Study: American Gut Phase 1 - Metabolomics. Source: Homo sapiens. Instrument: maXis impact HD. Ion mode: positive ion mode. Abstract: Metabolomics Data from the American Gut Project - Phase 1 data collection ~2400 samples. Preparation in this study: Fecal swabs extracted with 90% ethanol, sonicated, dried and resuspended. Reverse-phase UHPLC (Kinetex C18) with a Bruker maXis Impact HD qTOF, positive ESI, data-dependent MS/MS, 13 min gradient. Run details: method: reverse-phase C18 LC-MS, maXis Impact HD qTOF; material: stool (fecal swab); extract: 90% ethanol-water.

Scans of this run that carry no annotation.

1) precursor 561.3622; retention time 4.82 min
(116.068 7);(117.070 7);(120.095 6);(133.087 15);(154.940 7);(155.058 7);(155.109 10);(187.151 8);(223.056 6);(241.150 10);(259.167 6);(270.206 7);(323.070 6);(333.111 8);(381.155 6);(404.674 7);(427.244 7);(428.238 8);(437.120 6);(486.286 6);(541.961 6);(561.360 100)

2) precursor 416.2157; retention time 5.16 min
(119.086 100);(120.091 10);(135.081 21)

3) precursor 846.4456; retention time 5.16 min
(119.086 61);(120.090 4);(129.056 4);(135.084 21);(136.082 5);(147.064 6);(151.115 4);(282.140 6);(415.142 5);(415.212 100);(416.215 15);(432.143 5);(432.241 30);(437.194 16);(730.355 5)

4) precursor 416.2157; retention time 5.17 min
(119.085 100);(120.090 12);(135.080 23);(416.217 5)

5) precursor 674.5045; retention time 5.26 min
(155.085 17);(175.131 14);(183.073 8);(186.115 10);(200.101 12);(291.215 9);(293.234 13);(343.203 8);(357.149 13);(359.152 20);(393.284 9);(407.311 11);(430.273 9);(539.059 8);(547.763 9);(551.821 10);(647.169 9);(657.386 10);(657.504 21);(658.479 14);(671.258 8);(674.497 100)

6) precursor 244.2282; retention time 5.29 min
(85.103 8);(109.105 4);(123.115 10);(183.175 11);(200.195 5);(226.213 7);(227.202 27);(242.275 4);(244.226 100)

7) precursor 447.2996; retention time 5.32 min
(79.056 6);(201.155 4);(240.979 7);(306.279 100);(307.282 16);(327.222 5);(367.111 8);(403.109 8);(413.310 10);(421.134 10);(426.143 12);(431.313 4);(444.149 12)

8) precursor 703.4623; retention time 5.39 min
(195.116 5);(199.148 5);(213.163 5);(225.165 7);(243.173 4);(319.244 7);(337.253 41);(338.255 8);(355.262 100);(356.263 25);(357.273 7);(373.273 95);(374.278 20);(413.278 4)

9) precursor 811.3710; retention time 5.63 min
(133.102 10);(251.179 17);(276.230 9);(311.204 11);(425.179 9);(451.250 11);(478.181 11);(481.818 9);(571.286 14);(631.315 9);(670.344 11);(691.330 8);(727.259 10);(745.355 21);(751.353 23);(752.351 14);(753.332 9);(808.398 10);(808.487 8);(809.166 8);(809.532 9);(811.366 100)

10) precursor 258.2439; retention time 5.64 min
(76.062 7);(76.071 11);(78.007 11);(93.068 11);(109.106 10);(113.132 7);(219.876 8);(240.268 6);(241.211 8);(251.926 10);(258.241 100)

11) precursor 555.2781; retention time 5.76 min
(87.045 8);(89.065 16);(109.104 10);(175.149 16);(199.146 9);(202.161 10);(213.184 9);(221.134 9);(252.262 9);(289.192 8);(297.131 8);(373.235 22);(415.269 10);(434.248 12);(436.243 13);(449.808 13);(474.350 11);(493.280 16);(495.200 11);(495.264 11);(553.304 14);(555.278 100)

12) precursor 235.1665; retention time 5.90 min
(125.963 2);(139.112 2);(163.075 6);(179.106 16);(180.109 3);(188.090 3);(193.070 2);(203.098 2);(216.119 4);(225.040 3);(235.170 100)

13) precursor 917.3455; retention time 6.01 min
(149.024 5);(149.097 5);(185.133 7);(193.050 16);(235.150 4);(377.240 5);(437.276 6);(577.051 4);(577.132 100);(578.140 31);(797.414 5);(854.503 5);(914.445 7)

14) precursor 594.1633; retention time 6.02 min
(89.060 4);(133.089 6);(144.078 5);(162.090 5);(180.102 22);(212.132 5);(261.217 4);(273.155 7);(299.137 5);(301.155 100);(302.161 11);(303.169 31);(304.180 6);(466.233 10);(467.230 9);(577.131 13);(578.139 8);(591.314 16);(591.409 4)

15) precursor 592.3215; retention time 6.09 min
(89.059 14);(124.078 5);(133.086 12);(177.113 10);(180.103 33);(247.207 5);(273.162 6);(299.139 5);(301.155 100);(302.158 19);(303.169 32);(304.172 5);(466.235 12);(592.326 4)

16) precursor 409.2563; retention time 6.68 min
(86.097 2);(89.061 1);(109.107 2);(136.077 2);(209.101 3);(243.172 1);(258.169 2);(289.216 7);(297.171 2);(349.233 15);(349.273 3);(350.191 2);(350.245 2);(351.242 2);(407.275 2);(409.256 100)

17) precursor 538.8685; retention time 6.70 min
(87.043 17);(89.061 59);(113.134 17);(133.085 100);(144.072 21);(155.101 17);(166.091 52);(177.110 59);(221.137 31);(232.131 32);(254.140 38);(276.154 19);(301.223 26);(333.181 18);(367.261 20);(439.254 22);(439.762 29);(528.374 17);(530.355 42);(530.853 55);(531.363 33);(538.870 70)

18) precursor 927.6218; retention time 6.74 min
(87.047 4);(89.061 5);(117.090 3);(119.085 2);(133.086 3);(175.149 3);(565.358 3);(685.390 8);(745.416 8);(746.419 2);(805.423 3);(806.442 2);(865.451 5);(866.453 4);(867.468 3);(923.508 7);(923.672 8);(924.508 12);(924.674 7);(925.477 51);(927.621 100)

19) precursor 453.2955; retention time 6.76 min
(85.099 8);(89.059 16);(133.085 14);(134.095 3);(144.080 7);(155.098 4);(166.095 8);(177.112 15);(188.105 8);(199.124 4);(210.115 3);(221.144 3);(232.126 3);(298.157 3);(309.183 3);(340.211 3);(351.201 5);(351.704 5);(378.225 3);(442.305 3);(442.806 4);(453.294 100)

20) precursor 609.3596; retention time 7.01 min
(95.087 3);(109.103 3);(123.114 4);(130.084 4);(133.087 3);(135.114 3);(149.135 5);(168.106 3);(287.265 3);(369.282 5);(429.294 11);(487.344 3);(489.321 22);(490.326 9);(548.353 4);(549.342 23);(550.344 10);(580.704 3);(606.367 5);(607.334 7);(607.390 13);(609.361 100)

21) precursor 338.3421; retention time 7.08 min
(81.069 9);(85.102 7);(86.053 8);(99.082 14);(114.092 7);(121.102 8);(123.115 8);(127.115 10);(185.176 7);(193.125 6);(241.231 6);(279.150 6);(301.186 10);(307.108 9);(319.270 8);(321.283 4);(321.318 14);(336.255 13);(338.340 100)

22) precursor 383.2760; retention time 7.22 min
(81.071 8);(98.106 5);(123.119 7);(149.134 6);(179.174 8);(237.136 5);(237.918 8);(247.257 8);(367.330 5);(381.260 5);(381.328 16);(383.274 100)

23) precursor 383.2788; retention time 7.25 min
(89.059 7);(97.062 9);(109.105 8);(121.063 10);(135.110 11);(255.217 8);(261.262 14);(263.234 11);(321.209 7);(325.276 5);(347.309 8);(377.809 9);(381.329 17);(383.274 100)

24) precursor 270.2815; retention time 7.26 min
(85.098 6);(228.232 10);(229.234 11);(270.279 100)

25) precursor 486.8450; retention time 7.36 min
(89.058 47);(99.119 45);(123.078 27);(133.085 100);(144.080 26);(166.089 39);(177.111 62);(232.129 36);(237.222 23);(281.763 24);(337.245 32);(373.223 72);(373.705 36);(377.211 27);(382.227 26);(387.345 21);(413.280 23);(421.244 43);(476.341 26);(478.333 72);(485.306 24);(485.344 24)

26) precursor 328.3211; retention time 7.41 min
(83.085 11);(109.101 7);(125.130 19);(174.992 7);(181.100 9);(214.878 8);(229.085 8);(243.173 7);(267.265 8);(306.902 9);(310.316 5);(311.296 6);(312.300 10);(328.318 100)

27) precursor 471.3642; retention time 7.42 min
(89.065 60);(120.090 60);(131.063 49);(133.100 100);(146.059 79);(205.094 40);(210.935 70);(231.213 64);(235.248 53);(236.208 74);(284.814 47);(289.159 40);(290.166 70);(297.231 57);(299.009 72);(349.303 53);(350.660 83);(357.263 70);(373.717 66);(379.213 57);(441.887 45);(469.306 62)

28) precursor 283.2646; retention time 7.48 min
(85.068 5);(109.101 5);(152.057 5);(153.127 4);(239.234 4);(242.291 4);(266.283 4);(281.286 4);(283.262 100)

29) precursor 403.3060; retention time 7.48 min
(97.100 9);(99.078 7);(100.085 8);(103.040 7);(120.082 12);(125.129 7);(134.912 4);(166.085 24);(173.112 5);(195.123 9);(233.186 5);(239.237 5);(271.213 7);(283.267 100);(284.271 6);(285.273 13);(303.165 7);(377.805 7);(401.336 7);(401.404 10)

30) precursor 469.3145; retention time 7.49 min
(113.136 2);(115.075 2);(140.119 2);(165.114 1);(190.162 1);(205.195 1);(222.228 1);(239.150 1);(258.924 1);(283.257 1);(289.271 1);(290.296 1);(303.139 2);(308.290 2);(349.304 1);(404.815 1);(414.803 2);(439.241 1);(443.327 1);(466.405 1);(467.306 1);(469.312 100)

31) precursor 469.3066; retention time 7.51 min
(81.071 87);(121.103 45);(125.964 45);(135.117 100);(163.149 28);(175.124 40);(179.176 38);(188.041 47);(220.182 50);(227.058 37);(236.879 35);(253.145 50);(256.052 32);(289.302 57);(332.093 35);(349.285 32);(410.722 52);(411.306 33);(411.865 38);(449.375 60);(466.527 60);(467.305 42)

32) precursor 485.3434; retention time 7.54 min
(109.091 3);(117.086 5);(121.093 3);(122.066 5);(161.133 3);(175.131 4);(212.215 4);(220.119 2);(233.192 2);(309.279 4);(333.196 2);(363.327 4);(373.246 3);(399.776 5);(406.113 3);(426.394 2);(465.313 5);(485.345 100)

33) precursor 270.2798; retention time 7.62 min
(88.077 2);(270.280 100)

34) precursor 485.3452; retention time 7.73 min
(81.071 4);(88.049 4);(99.079 3);(105.043 3);(107.089 4);(133.082 4);(135.113 3);(151.112 3);(152.997 3);(175.138 3);(211.154 5);(213.111 3);(283.164 3);(286.994 2);(295.746 3);(356.833 3);(367.706 4);(482.350 8);(483.294 3);(483.336 8);(483.382 4);(485.348 100)

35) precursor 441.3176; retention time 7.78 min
(95.087 6);(97.102 7);(109.104 4);(123.118 4);(127.113 4);(149.136 5);(153.164 5);(181.036 6);(188.111 7);(207.956 9);(221.219 4);(242.260 4);(261.205 6);(262.258 5);(277.288 4);(321.330 5);(336.342 4);(337.299 5);(412.211 4);(413.232 6);(439.301 7);(441.320 100)

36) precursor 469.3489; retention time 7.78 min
(81.071 7);(93.068 6);(96.090 6);(121.102 8);(127.066 6);(135.115 10);(169.082 8);(233.225 7);(259.235 6);(279.256 6);(283.263 7);(291.240 6);(326.348 8);(331.311 6);(340.131 13);(347.326 7);(383.853 6);(463.713 6);(466.317 8);(467.274 7);(467.336 6);(469.345 100)

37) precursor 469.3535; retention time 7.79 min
(93.070 15);(95.087 14);(108.087 10);(110.104 9);(123.118 14);(125.133 7);(138.113 9);(161.118 6);(179.176 9);(188.068 6);(205.082 8);(219.209 7);(249.203 7);(387.303 6);(406.304 12);(409.333 12);(423.335 7);(433.288 6);(466.314 16);(466.524 9);(466.552 7);(469.347 100)

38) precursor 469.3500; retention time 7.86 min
(93.069 5);(109.106 4);(111.991 5);(141.127 4);(149.136 7);(170.091 5);(177.111 6);(177.169 4);(233.191 4);(289.287 5);(311.287 7);(333.025 4);(341.303 5);(349.310 5);(405.765 4);(406.309 6);(450.193 4);(466.307 4);(466.335 4);(466.535 7);(467.536 5);(469.349 100)

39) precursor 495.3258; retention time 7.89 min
(80.054 5);(89.060 16);(102.066 4);(133.088 14);(155.020 5);(155.099 4);(163.149 5);(177.114 15);(178.115 6);(208.134 4);(219.121 4);(284.150 5);(309.207 5);(311.295 100);(312.299 21);(353.222 5);(362.217 6);(399.352 4);(493.347 7);(493.383 6);(495.328 35)

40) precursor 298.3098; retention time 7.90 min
(256.263 100);(257.266 11);(298.308 95)

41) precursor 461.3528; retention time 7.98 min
(89.064 9);(137.139 16);(263.265 7);(283.212 5);(283.265 100);(284.267 15);(297.236 9);(298.771 8);(311.299 8);(387.278 5);(423.223 18);(445.358 8)

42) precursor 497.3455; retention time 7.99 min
(87.047 3);(89.058 2);(108.081 3);(111.116 2);(133.091 4);(146.068 2);(165.167 3);(195.979 3);(232.981 3);(239.148 2);(262.913 3);(275.267 3);(284.293 2);(317.321 12);(375.285 2);(389.804 2);(449.373 3);(453.346 6);(492.570 2);(494.348 2);(495.348 5);(497.343 100)

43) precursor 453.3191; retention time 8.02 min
(96.085 5);(98.105 4);(98.984 13);(100.128 4);(108.090 4);(165.000 5);(205.047 5);(207.827 5);(209.191 5);(227.167 4);(268.309 5);(275.270 5);(288.120 3);(368.241 3);(453.316 100)

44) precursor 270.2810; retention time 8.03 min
(97.102 10);(209.078 4);(209.190 4);(267.019 4);(270.281 100)

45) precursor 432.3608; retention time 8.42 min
(80.972 6);(98.984 100);(99.997 11);(149.099 6);(152.084 6);(164.082 14);(176.075 6);(189.089 15);(191.107 44);(192.116 7);(193.096 9);(197.006 9);(205.102 7);(213.016 7);(217.133 10);(228.996 7);(283.259 13);(284.099 10);(297.275 6);(311.303 6);(413.743 7);(430.336 9)

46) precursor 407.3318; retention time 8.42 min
(95.018 5);(98.984 100);(125.128 8);(162.909 6);(173.128 5);(189.171 5);(191.093 8);(193.191 5);(249.253 7);(323.161 6);(329.321 10);(345.350 6);(363.233 5);(365.215 5);(391.355 7);(405.315 35);(407.330 26)

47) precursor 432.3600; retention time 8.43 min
(98.984 100);(116.992 10);(133.096 6);(139.991 4);(153.047 5);(164.083 11);(179.000 5);(191.107 17);(194.993 9);(229.002 4);(267.174 16);(281.110 4);(326.308 5);(432.358 17)

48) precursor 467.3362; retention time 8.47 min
(98.983 3);(163.149 3);(168.079 5);(187.066 4);(189.034 5);(201.166 6);(203.129 3);(215.150 4);(227.044 5);(261.205 4);(261.259 6);(299.055 3);(356.081 4);(432.364 5);(464.283 6);(465.290 6);(465.327 3);(465.450 3);(467.335 100)

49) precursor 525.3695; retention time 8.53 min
(90.065 8);(94.944 11);(95.088 11);(97.105 7);(99.087 8);(117.092 6);(166.163 9);(195.134 7);(228.173 6);(250.251 7);(285.256 6);(312.303 6);(343.144 6);(381.814 6);(458.797 8);(504.329 7);(509.385 7);(521.576 6);(522.402 6);(522.461 6);(523.393 10);(525.373 100)

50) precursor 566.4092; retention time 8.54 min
(86.060 49);(87.031 18);(101.061 19);(113.135 18);(117.088 66);(119.084 27);(163.110 19);(166.122 18);(175.129 30);(209.128 34);(231.188 28);(233.174 27);(282.276 82);(284.271 19);(291.212 29);(309.327 17);(310.307 92);(311.296 100);(327.328 19);(563.328 38);(564.268 19);(566.416 76)

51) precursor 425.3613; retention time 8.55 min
(81.064 3);(95.088 4);(109.099 4);(117.089 4);(131.085 3);(151.047 5);(159.083 3);(165.098 2);(168.064 2);(173.134 2);(177.128 3);(187.082 3);(215.090 3);(229.001 4);(245.054 4);(255.117 3);(258.223 3);(289.226 3);(310.135 3);(311.207 2);(345.338 4);(425.359 100)

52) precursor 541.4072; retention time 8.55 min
(89.058 4);(133.085 5);(134.090 4);(162.909 4);(199.134 15);(213.977 6);(215.126 6);(247.139 5);(263.080 5);(283.265 24);(297.237 4);(300.067 5);(300.311 6);(312.310 5);(372.894 5);(418.228 5);(538.357 9);(538.449 6);(538.528 9);(538.875 12);(539.390 7);(541.408 100)

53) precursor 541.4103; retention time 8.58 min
(83.087 4);(87.043 14);(141.161 6);(203.118 4);(210.008 4);(224.071 4);(270.220 3);(281.292 4);(282.275 4);(282.304 3);(283.046 4);(291.169 3);(294.139 4);(299.061 4);(300.066 5);(301.066 8);(399.086 5);(433.347 4);(466.305 5);(503.302 4);(538.522 8);(541.409 100)

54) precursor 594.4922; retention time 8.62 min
(101.097 5);(115.112 4);(117.090 12);(133.085 11);(310.315 9);(311.297 6);(339.328 100);(340.328 25);(341.334 5);(355.061 4);(578.465 8);(591.418 5);(594.486 14)

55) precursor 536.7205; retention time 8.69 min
(81.032 17);(117.090 36);(175.129 30);(186.123 12);(204.155 9);(215.140 14);(225.044 10);(231.198 8);(233.175 15);(268.995 10);(282.280 100);(282.333 12);(283.280 16);(285.002 10);(315.190 8);(339.328 27);(340.324 19);(371.242 8);(389.250 10);(448.292 9);(485.837 9);(534.382 9)

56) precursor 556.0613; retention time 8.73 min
(81.030 44);(99.079 35);(117.091 68);(118.091 52);(124.085 58);(133.088 30);(151.936 33);(175.129 94);(177.117 45);(192.126 29);(204.136 31);(215.143 50);(221.136 32);(233.172 41);(257.194 35);(296.267 29);(298.096 35);(316.235 29);(357.061 30);(373.390 28);(554.199 27);(554.422 100)

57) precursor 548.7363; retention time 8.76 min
(89.062 10);(99.081 16);(113.059 12);(115.077 20);(117.091 96);(133.086 29);(174.131 11);(175.132 100);(224.172 10);(233.177 41);(234.180 12);(275.711 12);(282.282 19);(291.218 10);(295.278 14);(311.292 13);(314.285 10);(349.264 11);(435.365 13);(494.002 16);(545.390 33);(545.879 12)

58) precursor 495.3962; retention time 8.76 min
(98.985 100);(111.122 6);(116.991 6);(133.088 10);(203.127 5);(215.079 5);(227.201 6);(267.173 12);(268.172 4);(285.177 5);(363.184 6);(381.168 4);(435.361 26);(436.366 11);(437.194 5);(450.343 4);(453.340 5);(457.335 10);(492.308 5);(492.557 8)

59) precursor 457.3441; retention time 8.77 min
(89.055 6);(152.153 5);(157.101 4);(187.052 5);(270.243 5);(277.222 6);(454.411 5);(455.332 5);(455.444 4);(457.339 100)

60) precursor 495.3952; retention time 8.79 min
(98.985 100);(116.996 8);(187.029 5);(267.174 19);(268.176 6);(285.179 7);(435.365 10);(457.338 15);(493.413 5)

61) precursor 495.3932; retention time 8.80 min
(98.985 100);(116.997 8);(267.172 24);(435.357 26);(457.348 13)

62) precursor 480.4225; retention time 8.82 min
(83.089 5);(85.100 4);(98.984 100);(100.990 15);(115.078 5);(117.089 5);(145.086 5);(267.171 8);(268.174 9);(342.172 5);(435.357 7);(436.363 17);(437.370 6);(463.456 6)

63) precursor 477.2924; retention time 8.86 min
(98.984 100);(116.997 5);(267.171 14);(435.361 15);(436.362 5)
